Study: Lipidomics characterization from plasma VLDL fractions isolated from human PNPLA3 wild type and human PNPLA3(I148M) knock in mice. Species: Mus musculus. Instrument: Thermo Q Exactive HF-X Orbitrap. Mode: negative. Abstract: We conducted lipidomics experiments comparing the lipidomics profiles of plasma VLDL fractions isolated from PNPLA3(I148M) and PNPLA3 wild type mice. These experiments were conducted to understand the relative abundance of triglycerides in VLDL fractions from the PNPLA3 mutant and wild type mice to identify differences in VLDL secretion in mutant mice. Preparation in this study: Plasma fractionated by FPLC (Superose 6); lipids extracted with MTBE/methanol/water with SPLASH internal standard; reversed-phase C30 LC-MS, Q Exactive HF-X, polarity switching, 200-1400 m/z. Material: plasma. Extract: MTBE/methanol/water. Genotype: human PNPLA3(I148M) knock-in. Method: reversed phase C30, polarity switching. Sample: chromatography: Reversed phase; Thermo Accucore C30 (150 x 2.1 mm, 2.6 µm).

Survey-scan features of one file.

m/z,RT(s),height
400.109,1216,8.2e4
731.623,1216,7.4e4
556.871,1217,8.0e4
586.838,1217,7.9e4
276.104,1218,7.1e4
203.021,1218,6.6e4
588.835,1218,6.6e4
625.577,1219,6.9e4
286.116,1219,6.9e4
524.514,1219,6.8e4
510.883,1219,6.7e4
709.647,1220,1.3e5
521.915,1221,1.1e5
248.827,1221,9.4e4
257.125,1221,9.3e4
621.620,1221,9.2e4
514.921,1221,8.9e4
247.094,1221,8.0e4
485.163,1221,7.6e4
743.595,1222,9.0e4
456.898,1222,8.3e4
737.583,1222,8.1e4
595.568,1222,1.4e5
315.143,1222,9.5e4
399.150,1222,6.6e4
471.943,1222,6.5e4
262.989,1223,8.0e4
301.525,1223,6.3e4
228.981,1223,5.3e4
568.892,1224,9.3e4
763.605,1224,7.7e4
262.124,1224,7.6e4
384.084,1225,8.5e4
300.976,1225,7.3e4
756.946,1225,7.2e4
345.983,1225,7.1e4
341.158,1225,6.1e4
365.135,1226,9.7e4
651.631,1226,8.0e4
225.897,1227,1.2e5
317.966,1227,1.2e5
239.950,1227,1.0e5
457.167,1227,9.6e4
457.389,1227,8.7e4
397.369,1227,8.3e4
525.471,1227,7.6e4
852.965,1228,1.0e5
508.893,1228,8.4e4
367.907,1228,7.7e4
594.964,1229,6.7e4
421.942,1229,6.1e4
387.115,1229,6.1e4
995.879,1229,1.2e5
556.872,1229,9.9e4
494.852,1229,6.9e4
208.073,1229,6.7e4
460.892,1229,6.2e4
656.948,1229,5.9e4
570.518,1230,6.5e4
496.482,1230,6.3e4
485.162,1230,6.2e4
514.894,1230,6.2e4
710.652,1230,5.0e4
579.573,1231,1.6e5
384.949,1231,1.5e5
219.098,1231,8.8e4
245.989,1232,9.1e4
247.794,1232,8.9e4
228.981,1232,6.6e4
524.513,1232,6.3e4
258.121,1233,9.2e4
618.868,1233,8.5e4
231.049,1233,8.1e4
250.160,1233,8.0e4
400.109,1233,7.3e4
264.934,1234,1.0e5
282.087,1234,6.7e4
372.127,1235,8.8e4
213.099,1235,7.0e4
327.093,1235,6.7e4
260.916,1236,9.4e4
315.142,1236,8.8e4
608.846,1236,7.3e4
371.902,1236,1.1e5
208.049,1236,7.6e4
838.948,1237,1.1e5
253.089,1237,9.6e4
584.841,1237,6.7e4
255.110,1237,6.5e4
317.082,1238,1.1e5
580.576,1238,7.8e4
332.923,1238,6.1e4
257.126,1239,1.1e5
427.156,1239,1.0e5
566.560,1239,9.2e4
300.976,1239,9.0e4
219.098,1239,7.9e4
286.116,1239,7.8e4
361.148,1239,6.9e4
538.529,1239,6.5e4
